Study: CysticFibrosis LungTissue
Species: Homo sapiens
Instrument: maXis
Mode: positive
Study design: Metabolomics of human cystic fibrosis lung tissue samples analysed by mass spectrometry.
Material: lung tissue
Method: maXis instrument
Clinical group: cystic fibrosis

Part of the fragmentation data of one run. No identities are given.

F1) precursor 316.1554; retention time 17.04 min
#Product m/z	Height
278.909	100
271.115	80
188.067	78
276.896	73
145.012	69
209.092	59
272.902	57
276.923	57
174.012	55
296.911	52
111.852	49
149.062	49
295.917	49
299.904	49
221.923	48
239.101	48
313.144	48
265.895	47
288.911	47
290.892	44
266.127	42
277.964	42
281.905	42
314.147	41
231.902	37
279.885	36
233.078	34
251.093	32

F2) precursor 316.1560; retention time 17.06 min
#Product m/z	Height
295.925	100
258.909	82
161.066	80
159.088	62
296.918	57
277.919	55
292.155	55
203.073	51
291.135	50
200.903	49
166.063	46
293.180	45
301.241	45
307.927	45
260.108	45
181.054	43
242.943	43
288.005	43
299.721	43
313.936	43
242.305	42
313.133	41
151.071	41
232.980	41
251.073	41
232.940	40
249.910	40
245.112	39

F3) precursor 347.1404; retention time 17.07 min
#Product m/z	Height
324.130	100
328.891	19
325.131	12
277.093	10
302.885	9
325.223	8
291.029	8
292.891	8
329.898	8
301.131	7
310.178	7
289.915	7
275.044	7
299.075	7
321.373	7
233.069	7
316.153	7
316.887	7
321.765	7
94.106	7
280.867	7
327.879	7
207.057	6
279.889	6
105.032	6
300.899	6
164.062	6
320.896	6

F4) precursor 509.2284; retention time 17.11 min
#Product m/z	Height
451.216	100
452.213	44
393.213	32
230.163	21
438.814	20
452.252	19
410.817	17
423.191	16
436.525	16
468.776	16
422.950	15
445.522	15
427.287	15
488.653	15
506.832	15
320.216	15
492.841	15
500.720	14
345.186	14
472.799	13
470.825	12
408.151	11
474.832	10
201.131	10
453.217	9

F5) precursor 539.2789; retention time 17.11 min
#Product m/z	Height
464.876	100
498.483	80
507.492	69
481.271	56
410.846	50
489.490	38
392.827	36
446.854	36
482.257	31
407.741	27
412.431	26
350.864	26
473.142	26
480.468	25
374.811	25
441.937	25
434.500	24
443.816	24
381.299	24
459.806	24
510.027	24
183.077	23
466.111	23
475.814	23
428.856	20
279.155	19
314.902	18
329.897	18

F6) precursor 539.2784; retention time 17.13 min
#Product m/z	Height
481.262	100
482.263	66
498.500	33
464.877	32
483.271	24
446.859	22
350.871	19
410.830	17
489.483	16
446.908	14
480.519	14
460.471	14
423.277	14
314.856	13
476.256	13
507.490	13
422.848	13
448.862	13
463.856	13
385.468	13
518.492	13
217.110	12
437.219	12
451.446	12
324.349	12
417.493	12
492.912	12
496.791	12

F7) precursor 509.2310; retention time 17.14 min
#Product m/z	Height
451.211	100
393.208	24
452.220	20
507.730	11
394.206	8
454.124	6
426.732	6
341.121	6
456.720	6
407.172	6
442.117	5
482.324	5
451.289	5
420.133	5
502.211	5
434.825	5
446.837	5
290.911	5
427.883	5
504.259	5
454.738	5
506.748	5
303.032	5
405.267	5
479.964	5
393.262	4

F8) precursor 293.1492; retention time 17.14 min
#Product m/z	Height
233.067	100
260.916	73
139.053	61
189.045	51
233.098	50
242.923	46
253.932	43
276.904	42
238.919	41
277.097	39
217.004	39
262.925	39
91.012	37
243.909	37
271.134	37
254.937	36
291.135	36
195.963	35
212.916	35
232.931	35
219.126	34
271.920	33
269.917	32
221.922	30
227.112	30
234.941	29
273.124	29
196.085	24

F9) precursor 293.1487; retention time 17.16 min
#Product m/z	Height
293.145	100
233.068	16
277.093	9
145.020	8
291.128	7
218.098	7
161.063	7
227.101	7
249.115	6
253.913	5
205.046	5
278.097	5
268.919	5
207.052	5
234.953	5
290.904	5
260.019	5
262.933	5
182.074	5
224.885	5
222.989	5
251.902	5
189.045	4
270.936	4
242.895	4
271.126	4
254.908	4
174.070	4

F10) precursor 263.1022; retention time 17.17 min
#Product m/z	Height
212.077	100
139.050	67
146.040	55
225.090	54
226.923	45
152.060	36
168.054	35
203.083	34
227.091	28
181.057	26
137.036	25
203.054	25
159.043	23
240.093	22
177.005	21
169.944	21
230.933	21
111.023	20
123.055	20
183.054	20
126.043	19
103.035	19
251.925	19
115.002	18
177.961	18
226.079	18
244.937	18
203.911	18

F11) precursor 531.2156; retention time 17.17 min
#Product m/z	Height
473.197	100
492.818	48
389.867	36
460.172	34
412.753	33
449.871	33
440.742	31
367.695	30
429.459	30
171.120	30
474.218	30
235.905	29
268.101	29
529.235	29
488.837	28
252.139	28
475.820	28
491.791	28
390.882	27
517.273	24
383.112	21
145.048	20
474.817	19
470.810	19
487.212	18
506.814	18

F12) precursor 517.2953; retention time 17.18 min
#Product m/z	Height
517.288	100
103.040	32
133.087	31
177.112	31
147.068	17
499.284	16
104.045	15
191.094	15
279.152	14
178.104	13
235.121	12
419.849	11
428.826	11
492.913	11
452.827	10
455.948	10
411.220	10
415.801	10
221.140	9
473.258	9
215.132	9
467.899	9
129.100	9
130.829	9
171.909	9
189.056	9
366.862	9
155.083	9

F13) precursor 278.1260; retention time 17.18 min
#Product m/z	Height
234.949	100
216.940	86
198.932	76
257.966	48
183.075	47
212.921	38
180.948	37
217.936	32
189.043	31
249.118	30
236.956	28
225.089	27
174.079	26
205.092	26
235.955	24
139.051	24
233.061	24
194.913	24
219.092	23
227.105	21
251.078	20
199.928	19
252.915	19
216.905	17
226.921	17
210.927	17
102.015	16
123.035	16

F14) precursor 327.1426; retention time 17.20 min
#Product m/z	Height
304.135	100
233.070	20
189.041	10
277.091	9
193.952	9
284.897	7
321.117	7
203.059	6
137.001	5
298.899	5
198.050	5
311.784	5
274.230	5
306.926	5
255.900	5
280.888	5
297.085	5
303.120	4
163.026	4
292.882	4
232.059	4
280.915	4
292.123	4
208.052	4
145.023	4

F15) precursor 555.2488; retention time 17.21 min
#Product m/z	Height
277.089	100
234.083	98
553.182	89
487.481	74
431.312	73
464.739	73
247.095	67
147.007	66
463.390	66
203.147	62
438.826	62
499.125	62
514.769	61
145.016	53
189.043	52
233.068	52
512.762	49
369.161	47
516.808	46

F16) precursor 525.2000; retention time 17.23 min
#Product m/z	Height
467.178	100
233.062	79
507.971	68
423.146	63
467.112	62
321.122	57
392.842	55
451.269	55
145.029	54
184.033	54
385.305	54
319.001	53
408.106	53
439.830	52
203.049	51
286.113	50
310.924	49
498.974	43
490.004	42
410.827	41
474.816	39
492.844	39
201.123	36
259.088	36
277.103	33

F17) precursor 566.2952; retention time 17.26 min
#Product m/z	Height
566.288	100
563.008	36
558.357	33
343.408	31
389.888	28
507.792	28
563.977	28
417.115	27
456.062	27
443.435	26
443.825	26
511.558	26
213.118	26
457.745	26
405.082	25
550.751	25
563.243	23
410.156	22
564.344	21
553.616	20
454.799	20
547.309	19
564.272	18
375.839	17

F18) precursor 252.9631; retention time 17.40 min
#Product m/z	Height
198.930	100
216.941	65
234.951	50
194.911	12
158.928	11
200.929	10
218.939	9
217.937	8
185.903	8
235.952	7
199.930	7
252.961	7
140.917	7
208.928	6
180.923	6
212.921	6
230.928	5
250.945	5
176.898	5
214.921	4
196.917	4
156.966	4
146.921	4
236.949	4
136.949	4
146.949	4
167.919	4

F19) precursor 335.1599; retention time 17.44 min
#Product m/z	Height
294.914	100
276.906	74
277.097	43
276.940	39
317.921	35
295.912	34
203.076	32
247.120	31
291.138	28
310.886	28
233.090	27
259.907	27
272.895	26
312.931	26
204.086	25
269.908	25
247.098	25
288.884	25
302.005	25
229.958	25
260.110	25
296.879	25
326.886	25
230.112	24
138.050	24
196.083	24
189.034	23
260.083	23

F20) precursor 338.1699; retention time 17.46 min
#Product m/z	Height
294.922	100
335.657	76
290.902	54
258.896	53
276.904	51
336.159	48
296.912	35
242.905	33
288.882	32
320.903	30
299.920	28
278.904	26
335.161	25
277.905	25
281.898	25
286.918	24
330.895	24
286.897	23
292.361	22
250.859	22
259.942	21
313.905	21
224.204	21
329.897	21
245.874	20
287.904	20
204.088	20
233.896	20

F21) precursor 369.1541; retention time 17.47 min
#Product m/z	Height
346.148	100
338.164	19
189.043	13
354.882	11
329.889	10
324.138	7
319.889	7
184.943	7
145.021	6
310.750	6
277.098	6
207.044	6
245.875	6
350.868	6
306.900	6
233.071	5
320.238	5
63.961	5
189.075	5
311.988	5
347.131	5
260.927	5
304.217	5
319.395	5
193.949	5
313.025	5
280.921	5
207.070	5

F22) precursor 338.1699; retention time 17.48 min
#Product m/z	Height
335.655	100
258.906	78
276.905	72
294.921	56
277.901	46
336.154	42
290.893	38
312.925	36
160.058	35
277.095	34
258.888	34
254.873	26
288.892	25
224.897	24
245.883	23
280.911	23
295.918	23
140.057	22
335.150	22
242.910	21
262.933	21
311.226	21
286.099	19
291.131	19
286.890	19
194.909	18
245.852	18
251.901	18

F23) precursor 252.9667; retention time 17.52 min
#Product m/z	Height
234.950	100
216.940	61
230.933	27
198.927	25
212.913	19
214.916	17
223.923	13
210.993	11
248.943	11
154.959	9
233.095	9
215.903	9
185.902	9
232.921	9
235.951	9
176.905	8
205.878	8
216.909	8
94.872	8
170.008	8
233.930	8
182.080	8
212.981	8
195.903	8
170.927	7
164.917	7
179.930	7
238.915	7

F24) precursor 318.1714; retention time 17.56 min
#Product m/z	Height
315.658	100
269.928	46
225.083	43
249.893	41
233.065	35
302.371	33
145.017	28
214.919	28
185.084	27
260.919	27
240.906	26
301.128	26
217.109	26
294.923	26
205.927	24
188.107	22
197.113	22
276.906	22
277.905	22
301.870	21
316.155	20
315.160	17

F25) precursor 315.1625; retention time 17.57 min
#Product m/z	Height
294.915	100
276.905	88
277.904	64
293.141	54
258.891	49
268.949	49
311.897	44
227.109	44
296.078	44
256.913	43
276.755	43
216.905	42
219.126	42
161.063	38
277.097	38
139.049	36
196.086	36
234.070	35
295.920	35
271.136	35
272.894	34
290.898	33
292.877	33
313.158	33
278.907	31
296.891	29
312.924	29
277.936	27

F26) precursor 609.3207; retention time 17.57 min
#Product m/z	Height
559.128	100
606.288	100
513.837	90
417.185	86
430.676	84
473.874	78
255.125	76
457.171	75
478.768	72
511.221	72
130.068	71
132.115	71
136.074	71
512.953	71
519.317	71
552.785	71
582.294	71
586.745	71
129.105	64
271.923	64
546.751	61
497.783	60
583.314	52
428.852	51
549.818	51
110.065	50
434.304	49
551.731	49

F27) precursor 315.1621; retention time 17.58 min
#Product m/z	Height
315.159	100
294.915	29
312.929	22
161.061	21
251.083	21
293.148	17
249.119	16
189.046	16
277.911	15
296.925	15
207.050	13
272.895	12
276.907	12
277.095	12
233.069	11
263.128	11
265.099	10
229.106	10
263.893	10
122.060	9
273.903	9
313.133	9
271.135	9
306.043	9
201.961	9
297.885	9
308.914	9
174.072	8

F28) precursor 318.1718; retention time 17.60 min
#Product m/z	Height
315.660	100
315.155	44
249.910	39
272.883	25
241.113	24
276.938	24
298.904	24
303.110	24
236.887	22
271.138	22
239.879	22
196.917	22
198.101	22
301.107	22
212.922	21
215.889	21
262.220	20
240.123	20
269.916	19
223.933	18
251.908	18
177.108	18
213.883	16
233.063	16
262.914	16
230.880	15
260.907	15
175.062	14

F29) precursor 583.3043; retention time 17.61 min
#Product m/z	Height
525.283	100
526.280	36
129.106	22
461.832	20
500.808	19
423.756	18
410.137	18
518.470	18
466.983	17
472.779	17
539.844	17
492.282	16
503.215	16
555.008	16
390.355	16
140.083	16
226.134	16
400.360	16
542.735	15
197.240	15
440.831	15
508.227	15
516.821	15
465.738	15
482.277	11
481.263	10

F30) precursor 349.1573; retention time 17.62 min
#Product m/z	Height
326.146	100
327.149	22
277.097	15
347.140	14
189.045	13
251.913	12
233.076	9
260.912	9
318.163	9
349.152	8
290.892	8
314.137	8
251.079	7
321.129	7
329.874	7
303.101	6
323.101	6
262.919	6
206.104	6
292.854	6
302.885	6
283.874	5
311.226	5
330.367	5
59.952	5
295.109	5
326.922	5
301.111	5

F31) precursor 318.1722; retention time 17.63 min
#Product m/z	Height
315.658	100
316.162	36
260.915	24
294.899	23
291.098	19
241.952	18
310.235	18
205.925	18
269.954	17
181.081	16
278.899	16
316.663	16
249.118	16
264.213	16
287.885	16
223.077	15
251.916	15
232.938	15
289.902	15
233.904	15
315.152	14
180.945	11
223.934	11

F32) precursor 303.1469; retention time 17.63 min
#Product m/z	Height
303.144	100
301.133	15
263.905	10
176.908	9
271.138	9
293.910	8
146.037	8
184.997	8
231.054	8
251.906	8
270.916	8
277.887	8
299.134	8
206.987	8
225.879	8
273.911	8
260.920	7
243.910	6
254.924	6

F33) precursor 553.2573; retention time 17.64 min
#Product m/z	Height
495.236	100
496.260	44
510.992	20
440.197	20
304.331	19
527.137	19
429.345	19
437.232	19
442.164	19
484.129	19
427.877	18
399.176	18
466.322	18
508.447	18
523.102	18
497.240	18
417.498	18
429.765	18
450.830	18
497.989	17
551.749	16
201.124	13
379.147	13
497.282	13
493.820	12

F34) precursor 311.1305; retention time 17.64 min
#Product m/z	Height
294.921	100
276.909	78
290.897	74
299.893	67
233.071	59
293.137	51
263.884	46
260.908	43
291.894	38
207.052	38
216.914	36
288.887	35
250.908	31
279.015	31
234.065	30
251.909	30
277.902	29
147.098	28
242.907	28
189.044	28
270.912	27
223.886	27
224.894	27
258.895	27
287.927	26
308.902	26
228.891	25
246.872	25

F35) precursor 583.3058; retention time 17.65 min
#Product m/z	Height
525.288	100
526.292	21
527.296	6
481.260	5
528.282	5
412.104	4
200.098	4

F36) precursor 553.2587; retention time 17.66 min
#Product m/z	Height
495.236	100
496.239	29
437.230	17
290.908	12
457.745	10
402.295	10
470.107	10
461.107	10
497.258	10
350.198	9
397.069	8
480.121	8
529.748	8
153.094	8
304.161	8
446.110	8
551.258	8
223.161	8
465.825	6
550.804	6
438.227	6
477.223	6
551.741	6

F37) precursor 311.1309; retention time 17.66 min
#Product m/z	Height
294.926	100
276.909	90
299.908	84
189.043	78
260.914	72
251.073	69
290.900	68
272.889	64
277.906	60
145.020	57
233.065	57
247.083	53
268.922	53
208.058	50
220.934	49
248.744	48
277.097	47
207.071	45
242.920	45
234.896	42
271.931	42
270.896	41
283.124	41
226.899	40
251.877	40
241.900	39
295.883	39
225.091	39

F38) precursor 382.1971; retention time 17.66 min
#Product m/z	Height
360.144	100
334.127	91
351.870	82
326.137	77
316.212	68
233.069	65
340.874	62
350.868	61
361.142	61
374.905	59
329.948	55
133.110	53
314.149	53
341.858	51
351.198	51
355.867	49
361.862	49
336.877	48
320.106	48
244.915	47
342.219	47
156.913	46
244.859	46
249.168	46
274.846	46
294.203	46
329.868	44
344.867	44

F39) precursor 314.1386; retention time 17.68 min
#Product m/z	Height
276.907	100
294.918	70
293.141	66
278.898	50
233.071	47
295.900	43
277.103	40
145.013	38
290.892	38
258.891	38
235.072	35
277.909	35
270.919	32
271.145	32
242.110	32
272.902	32
174.076	31
261.882	30
195.068	29
252.894	29
253.112	29
261.910	29
279.890	28
189.041	28
196.084	28
234.892	28
293.909	27
120.011	27

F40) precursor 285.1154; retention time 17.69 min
#Product m/z	Height
283.130	100
225.087	86
159.045	85
247.102	83
181.062	64
155.046	45
168.057	43
233.893	42
234.097	42
265.909	42
251.907	39
246.937	36
261.914	34
161.065	31
269.911	30
146.042	30
243.092	30
189.046	29
215.893	29
260.914	28
262.111	28
137.028	28
230.948	28
244.937	28
267.048	28
264.119	27
131.982	27
183.079	27

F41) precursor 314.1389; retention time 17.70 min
#Product m/z	Height
294.913	100
312.124	91
277.910	70
276.905	49
277.095	45
260.911	44
311.126	38
145.016	36
189.033	36
297.959	36
180.084	35
304.001	35
246.851	34
225.895	34
239.093	33
265.883	33
161.065	32
218.096	32
283.898	32
251.089	31
165.981	30
297.914	29
290.905	27
260.098	26
142.143	25
230.900	24
282.890	24
278.919	22

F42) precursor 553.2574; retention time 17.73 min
#Product m/z	Height
495.241	100
496.247	22
437.236	15
497.245	6

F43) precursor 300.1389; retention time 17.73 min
#Product m/z	Height
183.077	100
159.048	97
203.073	74
168.056	66
174.071	65
249.119	61
278.122	61
205.088	58
161.063	48
242.906	44
239.889	44
217.911	42
145.010	41
291.115	41
102.015	40
163.060	40
225.083	40
183.004	40
233.068	40
252.912	40
115.011	39
215.927	39
111.011	38
137.038	38
196.087	38
152.053	38
290.899	35
194.911	34

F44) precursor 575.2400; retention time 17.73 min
#Product m/z	Height
517.229	100
417.424	41
572.201	39
512.242	38
362.102	36
449.210	35
515.419	35
159.118	34
460.228	34
408.335	33
571.740	33
129.109	32
491.308	32
478.198	32
559.918	32
511.945	31
518.226	29
518.800	27
429.345	26
510.779	24
531.257	23
573.217	23
526.791	21

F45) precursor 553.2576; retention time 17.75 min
#Product m/z	Height
495.242	100
496.246	19
437.236	18
497.249	6

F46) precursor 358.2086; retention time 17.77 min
#Product m/z	Height
206.118	100
151.076	71
189.093	43
207.122	26
158.072	19
174.069	19
281.121	14
327.158	12
190.090	11
296.139	10
159.081	10
175.073	9
251.911	8
159.043	8
165.092	8
214.925	8
191.094	8
176.102	8
135.044	8
282.896	7
153.077	7
291.892	7
315.145	7
152.081	7
146.074	7
192.100	6
266.129	6
312.128	6

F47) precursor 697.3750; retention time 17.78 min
#Product m/z	Height
597.314	100
624.521	86
658.833	86
617.002	84
215.134	82
475.320	82
430.132	79
694.294	79
139.082	77
156.085	75
462.120	75
693.571	75
592.823	74
663.301	74

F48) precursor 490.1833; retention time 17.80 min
#Product m/z	Height
183.049	100
225.096	37
314.143	34
184.054	14
141.000	13
226.099	11
315.145	9
185.043	8
193.124	7
392.831	6
428.850	6
150.069	6
151.077	6
120.012	5
410.842	5
446.865	4

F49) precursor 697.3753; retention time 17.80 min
#Product m/z	Height
597.688	100
452.684	97
404.475	96
647.067	94
389.311	87
491.267	87
260.115	85
693.869	85
693.605	81
560.202	69
213.087	63

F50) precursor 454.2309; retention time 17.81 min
#Product m/z	Height
389.856	100
376.840	94
414.857	91
398.837	89
418.326	85
396.841	84
367.760	82
422.717	80
420.476	79
350.830	78
320.312	76
390.300	76
395.332	76
365.313	75
219.098	74
340.804	74
351.195	73
357.167	73
120.079	72
357.897	72
390.182	72
184.943	71
437.896	71
419.290	69
162.070	68
217.095	68
315.845	68
413.914	68

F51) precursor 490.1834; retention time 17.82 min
#Product m/z	Height
183.048	100
225.096	54
314.141	38
184.049	9
120.012	9
315.145	8
374.818	8
140.999	7
185.047	7
428.852	6
410.843	5
193.124	5
446.854	5
465.203	4
226.097	4
122.027	4
